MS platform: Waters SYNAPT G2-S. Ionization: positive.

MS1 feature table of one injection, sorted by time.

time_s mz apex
256 413.144 4.2e3
260 163.075 4.3e3
260 633.335 2.5e3
260 203.070 2.0e3
265 147.117 1.6e4
265 303.131 1.5e4
265 193.121 1.4e4
265 211.133 1.0e4
265 175.112 8.8e3
265 275.126 5.8e3
265 301.162 4.9e3
265 119.086 3.5e3
265 735.031 3.2e3
265 301.073 2.6e3
272 330.227 5.6e5
272 253.143 1.2e4
272 308.185 7.2e3
272 235.133 4.0e3
272 291.120 3.0e3
272 569.267 2.4e3
276 285.185 9.3e3
276 113.964 4.1e3
285 537.229 8.9e3
285 584.330 7.6e3
285 165.091 6.8e3
285 207.099 2.7e3
288 286.201 9.2e5
288 227.127 2.8e4
288 249.110 3.9e3
288 333.131 3.4e3
288 411.161 2.5e3
293 267.120 1.8e5
293 283.085 1.7e4
293 209.117 1.1e4
293 289.102 7.5e3
293 487.260 5.5e3
293 191.106 4.1e3
293 149.096 3.5e3
293 121.102 2.1e3
293 173.096 2.0e3
297 330.227 3.4e5
297 253.142 4.5e3
300 239.059 3.9e3
300 429.172 3.1e3
305 581.664 2.3e4
305 407.164 4.1e3
305 707.338 3.0e3
309 463.156 7.9e4
309 151.076 1.6e4
309 240.064 9.9e3
309 233.078 8.1e3
309 247.132 5.3e3
309 265.142 4.7e3
309 137.988 2.1e3
317 115.055 2.5e3
322 473.197 2.6e4
322 286.201 2.4e4
322 221.154 4.5e3
325 328.211 3.1e4
325 297.166 6.7e3
325 421.146 5.1e3
325 137.097 2.8e3
325 190.933 2.2e3
325 268.910 2.0e3
329 346.095 5.7e5
329 567.796 2.0e3
334 310.201 5.2e4
334 345.188 3.3e3
337 589.312 2.8e3
342 298.201 1.0e4
342 411.162 4.9e3
346 267.122 3.9e4
346 621.359 5.4e3
346 611.321 4.6e3
346 286.201 3.8e3
346 367.172 3.6e3
346 834.415 2.1e3
346 774.373 2.0e3
351 330.227 1.5e5
351 565.261 1.3e5
351 463.157 8.2e3
351 288.089 2.9e3
354 311.182 2.6e3
354 229.122 2.3e3
354 166.086 2.3e3
354 201.127 2.0e3
358 308.185 4.5e5
358 249.112 3.3e4
358 253.143 2.3e4
358 787.427 2.4e3
363 300.216 2.8e5
363 251.127 2.9e4
363 288.216 2.3e4
363 455.187 1.4e4
363 149.096 5.3e3
363 131.086 4.3e3
363 115.054 3.9e3
363 247.094 3.2e3
367 565.260 2.0e5
367 331.227 9.4e4
